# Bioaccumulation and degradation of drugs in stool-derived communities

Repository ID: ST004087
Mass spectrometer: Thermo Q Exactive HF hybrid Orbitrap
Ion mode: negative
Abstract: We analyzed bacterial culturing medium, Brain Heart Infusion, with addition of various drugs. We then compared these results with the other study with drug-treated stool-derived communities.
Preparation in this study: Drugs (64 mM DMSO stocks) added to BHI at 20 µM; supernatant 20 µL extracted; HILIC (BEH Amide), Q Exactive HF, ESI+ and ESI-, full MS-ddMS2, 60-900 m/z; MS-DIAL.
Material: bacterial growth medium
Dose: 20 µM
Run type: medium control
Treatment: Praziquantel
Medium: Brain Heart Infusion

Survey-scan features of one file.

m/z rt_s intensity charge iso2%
210.007 168 2.7e5 - -
211.001 168 2.3e5 - -
658.306 168 2.2e5 - -
357.226 168 1.8e5 - -
403.149 169 1.2e6 - -
546.735 169 8.4e5 - -
246.109 169 7.9e5 - -
238.987 169 5.3e5 - -
604.248 169 4.7e5 - -
325.053 169 3.5e5 - -
399.054 169 3.4e5 - -
335.147 169 2.2e5 - -
573.253 169 1.9e5 - -
261.073 169 1.9e5 - -
300.120 169 1.8e5 - -
546.242 169 1.7e5 - -
389.168 169 9.6e5 - -
297.086 169 8.0e5 - -
279.018 169 6.6e5 - -
629.310 169 6.1e5 1 -
383.115 169 6.0e5 - -
586.285 169 5.7e5 - -
88.987 169 4.3e5 - -
502.216 169 4.1e5 - -
365.157 169 3.5e5 - -
132.042 169 3.2e5 - -
445.194 169 2.5e5 - -
547.236 169 2.2e5 - -
364.119 169 2.1e5 - -
344.147 169 1.6e5 - -
245.971 170 1.6e6 - -
147.042 170 1.4e6 - -
220.082 170 1.2e6 - -
417.163 170 1.1e6 - -
138.984 170 1.1e6 - -
195.992 170 9.2e5 - -
293.099 170 8.0e5 - -
374.169 170 7.7e5 - -
183.970 170 7.3e5 - -
315.081 170 7.3e5 - -
393.994 170 6.7e5 - -
145.550 170 5.0e5 - -
146.542 170 4.8e5 - -
676.308 170 4.5e5 - -
345.050 170 4.4e5 - -
201.981 170 4.1e5 - -
95.024 170 3.7e5 - -
419.131 170 3.6e5 - -
94.994 170 3.5e5 - -
387.061 170 2.7e5 - -
368.194 170 2.1e5 - -
247.039 170 2.1e5 - -
490.216 170 1.9e5 - -
418.195 170 1.5e5 - -
319.079 170 1.5e5 - -
199.072 170 1.5e5 - -
239.077 170 1.3e6 - -
403.184 170 1.3e6 1 -
280.104 170 1.2e6 1 -
602.196 170 5.7e5 - -
345.142 170 5.0e5 - -
258.110 170 4.9e5 - -
191.035 170 4.9e5 - -
253.014 170 4.3e5 - -
443.081 170 4.3e5 - -
459.137 170 3.4e5 - -
289.068 170 3.2e5 - -
387.236 170 3.0e5 - -
409.147 170 2.9e5 - -
165.074 170 2.2e5 - -
174.088 170 1.1e6 - -
202.083 170 7.3e5 - -
193.035 170 6.2e5 - -
343.210 170 5.6e5 - -
361.102 170 5.5e5 - -
456.211 170 5.5e5 - -
131.082 170 4.7e5 - -
337.126 170 3.0e5 - -
416.179 170 1.8e5 - -
318.131 171 1.3e6 - -
393.153 171 1.0e6 1 -
308.099 171 6.4e5 - -
329.220 171 4.2e5 - -
574.214 171 3.5e5 - -
324.168 171 3.5e5 - -
191.003 171 3.2e5 - -
190.035 171 2.4e5 - -
319.115 171 1.6e5 - -
171.006 171 7.9e5 - -
276.120 171 5.7e5 - -
293.049 171 4.3e5 - -
61.987 171 2.5e5 - -
343.235 171 2.4e5 - -
98.024 171 2.2e5 - -
415.184 171 1.8e5 - -
113.988 171 1.4e5 - -
210.991 172 1.2e6 - -
523.325 172 1.0e6 1 -
315.204 172 8.9e5 1 -
346.056 172 7.0e5 - -
